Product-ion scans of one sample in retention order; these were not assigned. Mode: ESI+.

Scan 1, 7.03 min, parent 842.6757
60.080; 7
184.073; 100
366.313; 8
385.276; 4
570.412; 4
825.692; 4

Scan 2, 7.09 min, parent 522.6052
97.065; 97
104.991; 100
109.102; 48
270.313; 42

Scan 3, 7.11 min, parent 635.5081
149.133; 2
260.236; 13
339.289; 5
367.321; 5
541.407; 4
617.605; 5
618.615; 3
635.500; 100

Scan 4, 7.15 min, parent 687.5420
101.060; 4
275.161; 2
314.255; 4
428.300; 2
687.532; 100

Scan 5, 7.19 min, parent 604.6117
264.267; 100
265.254; 35
265.310; 47
266.256; 22
278.284; 93
282.281; 20
322.242; 76
587.259; 35

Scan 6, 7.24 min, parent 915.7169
133.083; 11
165.130; 3
201.161; 7
567.478; 3
577.507; 7
600.503; 5
601.515; 6
605.484; 3
618.512; 4
622.469; 6
639.442; 3
858.599; 3
880.756; 5
915.704; 100

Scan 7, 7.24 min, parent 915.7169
76.074; 4
173.130; 5
262.189; 2
303.230; 6
415.037; 4
463.342; 4
515.407; 11
617.493; 6
618.503; 4
623.496; 3
635.466; 7
880.745; 10
898.748; 2
915.703; 100

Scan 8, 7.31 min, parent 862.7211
95.086; 13
311.262; 15
549.488; 14
563.472; 27
565.481; 14
567.434; 27
589.486; 41
595.474; 23
597.483; 29
598.491; 16
617.514; 25
827.709; 13
845.723; 15
862.709; 100

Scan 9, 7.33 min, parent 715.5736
269.226; 24
314.182; 5
715.567; 100

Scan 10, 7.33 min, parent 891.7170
81.067; 100
137.130; 75
221.085; 92
317.212; 34
575.494; 42
577.510; 31
578.527; 62
591.489; 52
592.503; 35
600.508; 37
609.451; 25
617.507; 31
832.662; 32
874.682; 29

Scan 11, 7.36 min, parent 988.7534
117.070; 100
133.099; 34
175.142; 23
201.160; 48
232.165; 33
247.146; 27
265.253; 35
616.758; 37
643.480; 39
651.530; 26
669.488; 19
755.193; 50
805.613; 91
971.752; 14

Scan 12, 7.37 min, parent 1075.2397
941.802; 5
1057.872; 20
1075.226; 100

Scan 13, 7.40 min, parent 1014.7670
161.131; 16
185.132; 6
215.179; 9
223.145; 5
362.282; 10
367.263; 14
385.281; 3
669.490; 19
670.219; 4
695.498; 10
695.618; 5
794.222; 2
1014.753; 100

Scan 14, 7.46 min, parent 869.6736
477.392; 13
573.465; 4
585.437; 7
600.491; 15
602.511; 10
689.712; 4
707.698; 6
747.177; 4
834.690; 10
869.665; 100

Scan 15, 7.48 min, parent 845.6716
89.058; 6
184.074; 28
221.083; 2
295.102; 13
383.365; 6
617.443; 2
689.534; 10
845.661; 100

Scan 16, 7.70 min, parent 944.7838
269.226; 18
285.215; 19
359.257; 8
361.272; 12
599.503; 20
600.508; 10
601.515; 15
608.567; 15
623.501; 5
649.519; 5
671.504; 15
909.732; 16
944.771; 100

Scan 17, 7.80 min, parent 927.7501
75.055; 8
319.265; 4
357.066; 6
599.494; 5
603.519; 13
627.519; 11
628.512; 5
629.539; 5
927.740; 100

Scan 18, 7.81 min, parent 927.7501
100.112; 10
145.102; 14
289.250; 10
577.521; 5
911.778; 13
927.740; 100

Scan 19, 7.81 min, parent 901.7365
110.102; 14
185.077; 29
261.225; 11
528.488; 17
572.471; 26
578.522; 15
601.516; 47
602.519; 100
603.528; 53
603.835; 9
604.528; 56
605.544; 17
619.529; 4
884.778; 22

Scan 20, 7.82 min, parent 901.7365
81.069; 15
601.517; 40
602.523; 69
603.537; 8
604.534; 84
884.772; 19
901.723; 100

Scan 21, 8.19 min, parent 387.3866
91.053; 100
137.072; 21
296.329; 39
356.292; 10

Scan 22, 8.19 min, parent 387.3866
76.075; 100
91.055; 27
121.050; 72
133.086; 38
295.318; 26

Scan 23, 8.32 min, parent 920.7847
228.908; 100
624.500; 51

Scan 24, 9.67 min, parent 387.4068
85.096; 48
91.055; 100
203.099; 8
296.334; 94
369.288; 17

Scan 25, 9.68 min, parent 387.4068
91.053; 96
296.329; 100

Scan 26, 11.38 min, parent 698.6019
83.086; 67
85.100; 28
97.099; 46
105.000; 100
133.086; 63
231.141; 16
313.282; 19
387.134; 28
429.306; 27
681.583; 25

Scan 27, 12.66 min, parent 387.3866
91.055; 74
296.331; 100

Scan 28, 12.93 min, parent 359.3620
91.055; 100
239.098; 7
268.301; 76

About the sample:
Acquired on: 6560 Q-TOF LC/MS
Study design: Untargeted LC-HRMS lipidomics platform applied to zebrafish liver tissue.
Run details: run type: pooled QC
Dataset: Lipidomics of zebrafish liver tissues
Tags: lipidomics
Accession: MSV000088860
